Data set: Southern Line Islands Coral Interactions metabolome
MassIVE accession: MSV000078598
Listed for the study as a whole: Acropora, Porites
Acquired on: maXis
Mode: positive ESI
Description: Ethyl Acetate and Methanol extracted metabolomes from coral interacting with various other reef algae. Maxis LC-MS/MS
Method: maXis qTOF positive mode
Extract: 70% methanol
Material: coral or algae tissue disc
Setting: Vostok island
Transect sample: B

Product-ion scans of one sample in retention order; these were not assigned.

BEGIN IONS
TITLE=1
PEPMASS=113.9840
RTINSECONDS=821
68.3356 999
47.2847 158
88.4276 158
76.0864 131
110.4016 131
END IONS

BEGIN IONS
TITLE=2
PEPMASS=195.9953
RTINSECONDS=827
120.9727 999
138.9892 948
157.0046 754
135.0150 612
107.0127 591
175.0175 500
182.9412 489
135.9835 479
136.9834 459
157.9861 418
175.0006 326
136.9492 316
140.9346 316
174.9695 265
123.0329 255
139.9769 224
155.9064 153
END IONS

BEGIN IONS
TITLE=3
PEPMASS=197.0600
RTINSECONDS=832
156.9939 999
138.9755 818
140.9859 466
175.0036 442
122.9745 327
190.9365 297
118.9779 266
176.0110 260
116.9522 254
120.9735 242
139.9740 236
151.0854 224
116.9910 212
123.0814 212
136.9484 206
148.0062 176
150.9826 176
158.9973 176
END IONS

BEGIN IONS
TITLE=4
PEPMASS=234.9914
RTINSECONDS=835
198.9632 999
183.9522 902
216.9718 614
113.9841 570
213.9727 491
115.9834 438
164.9488 438
168.9532 430
145.0475 421
194.9510 421
210.9668 421
223.9778 421
125.9622 412
170.9929 412
195.9445 412
177.0053 368
204.9819 359
167.9493 333
END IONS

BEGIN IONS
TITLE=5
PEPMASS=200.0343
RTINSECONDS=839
138.9846 999
156.9946 825
120.9746 670
107.0107 596
140.9849 440
148.9764 348
139.9792 329
122.9887 310
159.0065 304
176.0112 304
116.9974 298
113.9843 292
134.9687 279
101.9690 273
168.9946 261
182.9547 254
107.1321 248
105.9938 236
END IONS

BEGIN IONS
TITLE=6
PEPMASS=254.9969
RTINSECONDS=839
234.9907 999
149.9303 588
157.9310 566
234.9492 555
183.9441 522
157.0055 500
193.9460 500
176.9285 466
237.9365 466
160.9622 444
198.9695 444
236.9887 422
141.0079 411
168.9868 411
137.0020 389
140.9866 389
165.9294 389
167.0517 389
END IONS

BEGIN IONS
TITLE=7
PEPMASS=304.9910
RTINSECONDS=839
245.9363 999
227.9272 765
191.9555 584
140.0758 574
277.9697 574
231.9718 553
164.9616 542
280.9778 542
255.9312 531
251.9571 510
303.2085 489
195.9222 478
227.9603 478
141.0882 468
184.1385 468
119.1104 457
203.9576 446
242.9333 446
END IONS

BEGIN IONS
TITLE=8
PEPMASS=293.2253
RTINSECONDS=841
232.9460 999
160.1611 778
276.9518 610
269.9705 589
242.9675 568
207.0254 547
210.0052 547
194.9427 526
121.0867 515
155.9810 515
185.1582 515
243.9458 505
179.1542 494
152.9751 463
291.2260 431
141.1166 421
145.1314 421
225.0037 421
END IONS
